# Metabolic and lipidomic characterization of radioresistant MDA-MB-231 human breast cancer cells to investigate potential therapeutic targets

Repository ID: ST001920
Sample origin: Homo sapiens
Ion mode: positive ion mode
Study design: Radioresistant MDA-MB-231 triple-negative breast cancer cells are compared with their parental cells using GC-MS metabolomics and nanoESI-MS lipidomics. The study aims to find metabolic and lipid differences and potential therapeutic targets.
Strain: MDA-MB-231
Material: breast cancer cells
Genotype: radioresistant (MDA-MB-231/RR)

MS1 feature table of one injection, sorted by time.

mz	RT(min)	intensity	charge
986.3	1.53	2.1e4	1
825.8	1.53	1.9e4	-
792.6	1.53	1.7e4	-
815.0	1.54	2.7e4	-
720.8	1.54	2.2e4	-
823.4	1.54	2.1e4	-
806.6	1.54	2.1e4	-
639.4	1.54	1.8e4	-
1071.9	1.54	1.8e4	-
607.9	1.54	1.8e4	-
780.5	1.54	1.6e4	-
814.9	1.54	3.1e4	-
774.7	1.54	2.5e4	-
815.4	1.54	2.4e4	-
615.0	1.54	2.3e4	-
767.5	1.54	2.1e4	-
1169.8	1.54	1.9e4	1
521.5	1.54	1.7e4	-
638.9	1.54	1.7e4	-
563.2	1.54	3.0e4	-
609.0	1.54	2.6e4	-
822.7	1.54	2.2e4	-
834.1	1.54	2.1e4	-
772.6	1.54	2.0e4	-
684.0	1.54	2.0e4	-
744.3	1.54	1.8e4	-
686.1	1.54	1.8e4	-
796.0	1.54	1.8e4	-
754.6	1.54	1.7e4	-
730.5	1.54	1.7e4	-
789.9	1.54	2.7e4	-
624.6	1.54	2.2e4	-
721.3	1.54	2.2e4	-
626.2	1.54	2.2e4	-
812.7	1.54	2.0e4	-
591.8	1.54	1.8e4	-
905.2	1.54	1.8e4	-
766.2	1.54	1.8e4	-
533.2	1.54	1.7e4	-
818.1	1.54	3.2e4	-
798.7	1.54	2.6e4	-
768.3	1.54	2.6e4	-
835.2	1.54	2.0e4	-
763.1	1.54	2.0e4	-
1057.9	1.54	1.7e4	-
796.6	1.55	2.8e4	1
563.5	1.55	1.9e4	-
622.7	1.55	1.9e4	-
522.3	1.55	1.9e4	-
522.5	1.55	1.8e4	-
793.1	1.55	1.8e4	-
705.1	1.55	1.7e4	-
703.4	1.55	2.3e4	-
813.6	1.55	2.3e4	-
613.1	1.55	2.2e4	-
838.4	1.55	1.9e4	-
1070.5	1.55	1.6e4	-
1035.9	1.55	2.6e4	-
815.8	1.55	2.2e4	-
769.3	1.55	2.2e4	-
608.0	1.55	2.1e4	-
773.0	1.55	1.9e4	-
826.4	1.55	1.7e4	-
795.2	1.55	2.5e4	-
1168.4	1.55	2.3e4	-
732.1	1.55	2.2e4	-
1007.7	1.55	1.9e4	-
795.0	1.55	1.8e4	-
1038.4	1.55	1.7e4	-
576.6	1.55	3.2e4	-
772.5	1.55	2.1e4	-
1039.1	1.55	1.8e4	-
750.3	1.55	1.8e4	-
595.7	1.55	1.8e4	-
831.3	1.55	1.8e4	-
985.4	1.56	3.1e4	-
808.5	1.56	2.8e4	-
612.4	1.56	1.9e4	-
815.1	1.56	3.0e4	-
1127.7	1.56	2.6e4	-
846.2	1.56	2.6e4	-
820.7	1.56	2.4e4	-
1035.1	1.56	2.4e4	-
776.3	1.56	2.1e4	-
1041.8	1.56	1.8e4	-
944.3	1.56	1.7e4	1
817.8	1.56	1.7e4	-
832.4	1.56	2.4e4	-
564.2	1.56	2.2e4	-
677.0	1.56	1.7e4	-
768.5	1.56	3.2e4	-
594.3	1.56	2.6e4	-
716.3	1.56	1.9e4	-
775.9	1.56	1.9e4	-
706.6	1.56	2.4e4	-
613.0	1.56	2.2e4	-
615.3	1.56	2.0e4	-
607.3	1.56	1.9e4	-
631.0	1.56	1.7e4	-
1168.9	1.56	1.7e4	-
613.3	1.56	1.7e4	-
531.9	1.57	2.8e4	-
746.7	1.57	2.7e4	-
783.6	1.57	2.5e4	-
612.1	1.57	2.5e4	-
824.7	1.57	2.2e4	-
608.3	1.57	2.2e4	-
821.0	1.57	2.1e4	-
748.5	1.57	2.1e4	-
1033.3	1.57	2.1e4	-
504.6	1.57	2.0e4	-
844.1	1.57	2.0e4	-
724.3	1.57	1.8e4	-
720.9	1.57	2.7e4	-
718.5	1.57	2.6e4	-
827.7	1.57	2.1e4	-
627.4	1.57	1.9e4	-
777.1	1.57	1.9e4	-
1084.9	1.57	1.8e4	-
849.8	1.57	1.7e4	-
840.8	1.57	1.7e4	-
752.1	1.57	3.0e4	-
833.7	1.57	2.1e4	-
611.7	1.57	2.2e4	-
987.5	1.57	1.9e4	-
984.5	1.57	1.9e4	-
594.6	1.57	2.9e4	-
782.8	1.57	2.7e4	-
600.8	1.57	2.0e4	-
796.5	1.57	1.7e4	-
774.6	1.58	2.9e4	-
593.1	1.58	2.8e4	-
734.8	1.58	2.8e4	1
480.6	1.58	2.1e4	-
1063.8	1.58	1.7e4	-
1013.9	1.58	2.8e4	-
762.7	1.58	2.7e4	-
578.1	1.58	2.6e4	-
896.2	1.58	2.1e4	-
609.0	1.58	2.8e4	-
608.4	1.58	2.8e4	-
1036.3	1.58	2.6e4	-
623.2	1.58	2.4e4	-
798.0	1.58	1.8e4	-
563.3	1.58	3.0e4	-
1009.5	1.58	3.0e4	-
1035.8	1.58	2.5e4	-
576.4	1.58	2.3e4	-
641.1	1.58	1.9e4	-
777.1	1.58	1.8e4	-
1030.8	1.58	1.7e4	-
642.0	1.58	1.7e4	-
791.2	1.58	1.7e4	-
785.2	1.58	3.0e4	-
703.5	1.58	2.8e4	-
823.2	1.58	2.5e4	-
623.7	1.58	2.4e4	-
704.5	1.58	2.4e4	1
625.0	1.58	2.2e4	-
1026.1	1.58	2.0e4	1
792.2	1.58	1.7e4	-
625.5	1.58	1.7e4	-
794.7	1.58	1.6e4	-
532.4	1.59	3.0e4	-
744.4	1.59	2.5e4	-
832.7	1.59	2.1e4	-
537.1	1.59	2.1e4	-
1008.2	1.59	2.1e4	-
1071.4	1.59	1.9e4	-
805.7	1.59	1.8e4	-
1020.4	1.59	1.7e4	-
1014.4	1.59	2.9e4	-
811.7	1.59	2.3e4	-
822.6	1.59	1.8e4	-
749.7	1.59	1.8e4	-
594.2	1.59	2.6e4	-
896.2	1.59	2.3e4	-
718.7	1.59	2.1e4	-
795.6	1.59	1.9e4	-
809.7	1.59	1.7e4	-
752.4	1.59	1.7e4	-
735.5	1.59	1.9e4	-
687.7	1.59	1.9e4	-
774.7	1.60	2.9e4	-
815.5	1.60	2.4e4	-
810.8	1.60	2.2e4	-
790.8	1.60	2.1e4	-
836.1	1.60	1.9e4	-
766.5	1.60	1.7e4	-
613.9	1.60	1.7e4	-
533.4	1.60	1.6e4	-
1014.0	1.60	2.5e4	-
776.2	1.60	1.9e4	-
822.1	1.60	1.8e4	-
705.6	1.60	1.7e4	-
508.7	1.60	2.4e4	-
1041.3	1.60	2.4e4	-
577.8	1.60	2.4e4	-
624.0	1.60	2.1e4	-
1034.0	1.60	2.0e4	-
593.0	1.60	3.0e4	-
808.5	1.60	2.8e4	-
799.8	1.60	2.3e4	-
835.0	1.60	2.3e4	-
806.5	1.60	2.2e4	-
835.0	1.60	2.1e4	-
1027.6	1.60	1.8e4	-
747.2	1.60	1.7e4	-
607.2	1.60	1.7e4	-
830.7	1.60	1.6e4	-
596.1	1.60	1.6e4	-
720.1	1.60	3.1e4	-
685.5	1.60	2.3e4	-
1053.9	1.60	2.0e4	-
794.5	1.60	2.0e4	-
897.2	1.60	1.9e4	-
730.7	1.60	1.7e4	-
895.7	1.61	2.8e4	1
748.3	1.61	2.2e4	-
607.0	1.61	2.1e4	-
749.4	1.61	1.9e4	-
825.1	1.61	1.8e4	-
756.6	1.61	1.8e4	-
734.5	1.61	3.3e4	-
822.4	1.61	2.2e4	-
1008.6	1.61	2.2e4	-
797.1	1.61	2.1e4	-
770.5	1.61	2.0e4	-
773.1	1.61	1.7e4	-
1169.5	1.61	1.6e4	-
718.2	1.61	2.6e4	-
735.1	1.61	2.2e4	-
577.1	1.61	2.1e4	-
775.3	1.61	2.0e4	-
628.3	1.61	1.7e4	-
775.5	1.61	2.7e4	-
732.1	1.61	2.4e4	-
895.3	1.61	2.2e4	-
840.6	1.61	2.1e4	-
579.8	1.61	2.0e4	-
769.5	1.61	1.9e4	-
792.3	1.61	1.8e4	-
784.5	1.61	3.2e4	-
607.9	1.61	3.1e4	-
706.6	1.61	2.8e4	-
592.5	1.61	2.6e4	-
780.5	1.61	2.3e4	-
734.2	1.61	1.9e4	-
485.2	1.61	1.7e4	-
579.1	1.62	3.2e4	-
609.2	1.62	2.7e4	-
1008.8	1.62	2.5e4	-
1028.2	1.62	2.0e4	-
806.0	1.62	1.9e4	-
1026.6	1.62	1.8e4	-
580.5	1.62	1.7e4	-
1042.7	1.62	1.6e4	-
772.7	1.62	2.2e4	-
585.4	1.62	2.0e4	1
721.8	1.62	1.9e4	-
583.0	1.62	1.6e4	-
795.6	1.62	2.1e4	-
586.1	1.62	2.1e4	-
986.3	1.62	2.1e4	-
813.6	1.62	1.9e4	-
671.2	1.62	1.8e4	-
835.6	1.62	1.8e4	-
1037.6	1.62	1.7e4	-
782.5	1.62	3.1e4	1
733.5	1.62	3.1e4	-
594.2	1.62	2.6e4	-
579.4	1.62	1.9e4	-
808.1	1.62	1.8e4	-
789.5	1.62	3.2e4	-
595.0	1.62	3.2e4	-
734.7	1.62	3.0e4	-
595.9	1.62	2.1e4	-
811.9	1.62	1.9e4	-
703.6	1.63	2.3e4	-
627.0	1.63	2.1e4	-
1042.0	1.63	2.0e4	-
748.8	1.63	1.7e4	-
752.4	1.63	1.7e4	-
784.3	1.63	2.8e4	-
758.0	1.63	2.2e4	-
1039.1	1.63	2.0e4	-
522.5	1.63	1.8e4	-
750.3	1.63	1.8e4	-
773.5	1.63	1.7e4	-
798.1	1.63	2.5e4	-
833.3	1.63	2.4e4	-
721.5	1.63	2.4e4	-
797.0	1.63	1.9e4	-
585.2	1.63	3.0e4	-
816.7	1.63	2.1e4	-
807.4	1.63	1.9e4	-
815.7	1.63	2.4e4	-
809.5	1.63	2.0e4	-
632.9	1.63	2.0e4	-
686.4	1.63	1.7e4	-
608.0	1.63	1.7e4	-
684.1	1.64	2.3e4	-
591.8	1.64	2.3e4	-
531.9	1.64	3.0e4	-
625.2	1.64	2.6e4	-
744.5	1.64	2.5e4	-
1034.6	1.64	2.4e4	-
897.3	1.64	2.2e4	-
824.8	1.64	2.0e4	-
612.4	1.64	1.7e4	-
836.4	1.64	1.7e4	1
985.1	1.64	2.4e4	-
1168.3	1.64	2.1e4	-
797.5	1.64	1.9e4	-
730.4	1.64	1.8e4	-
836.6	1.64	1.8e4	1
810.5	1.64	3.0e4	-
684.2	1.64	2.3e4	-
704.4	1.64	2.3e4	-
815.1	1.64	2.2e4	-
1034.9	1.64	2.1e4	-
752.3	1.64	2.0e4	-
509.0	1.64	2.2e4	-
769.5	1.64	2.0e4	-
625.8	1.64	1.9e4	-
747.9	1.64	1.8e4	-
1055.8	1.64	1.7e4	-
814.8	1.65	2.7e4	-
706.5	1.65	2.6e4	-
592.4	1.65	2.5e4	-
1034.8	1.65	2.5e4	-
721.4	1.65	2.4e4	1
746.2	1.65	2.2e4	-
625.4	1.65	2.2e4	-
504.5	1.65	2.0e4	-
705.6	1.65	1.9e4	-
784.0	1.65	1.9e4	-
596.0	1.65	2.8e4	-
812.5	1.65	2.3e4	-
747.5	1.65	2.2e4	-
606.4	1.65	1.8e4	-
640.3	1.65	1.8e4	-
719.3	1.65	1.7e4	-
523.4	1.65	1.7e4	-
614.8	1.65	2.4e4	-
1168.4	1.65	2.3e4	-
896.2	1.65	2.1e4	-
670.9	1.65	2.0e4	-
799.5	1.65	1.9e4	-
626.2	1.65	1.9e4	-
778.6	1.65	1.7e4	-
976.9	1.65	1.7e4	-
759.5	1.65	3.2e4	-
579.0	1.65	2.8e4	-
774.3	1.65	2.5e4	-
686.6	1.65	2.0e4	-
811.6	1.65	1.7e4	-
793.6	1.65	1.7e4	-
796.1	1.65	1.7e4	-
814.5	1.65	2.2e4	-
640.7	1.65	1.9e4	-
822.3	1.65	1.8e4	-
904.6	1.65	1.7e4	-
783.0	1.65	1.6e4	-
785.4	1.66	3.1e4	-
576.5	1.66	2.4e4	-
825.4	1.66	2.0e4	-
590.6	1.66	2.0e4	-
579.7	1.66	1.9e4	-
766.4	1.66	1.9e4	-
627.0	1.66	1.8e4	-
1027.1	1.66	2.0e4	-
773.4	1.66	1.9e4	-
622.8	1.66	1.8e4	-
730.6	1.66	1.7e4	-
808.6	1.66	2.4e4	-
986.5	1.66	2.1e4	-
1039.1	1.66	2.0e4	-
670.4	1.66	1.7e4	-
707.5	1.66	1.7e4	-
593.1	1.66	2.8e4	-
580.0	1.66	2.3e4	-
721.6	1.66	2.2e4	-
719.9	1.66	2.1e4	-
835.8	1.66	2.1e4	-
1044.0	1.66	2.1e4	-
596.9	1.66	1.7e4	-
734.2	1.66	2.6e4	-
595.3	1.66	2.5e4	-
625.2	1.66	1.8e4	-
896.6	1.66	1.7e4	-
721.8	1.66	1.6e4	-
609.3	1.67	2.4e4	-
1034.1	1.67	2.1e4	-
748.5	1.67	1.9e4	1
586.2	1.67	1.8e4	-
759.9	1.67	3.2e4	-
1088.3	1.67	2.2e4	-
783.9	1.67	2.0e4	-
1034.0	1.67	1.7e4	-
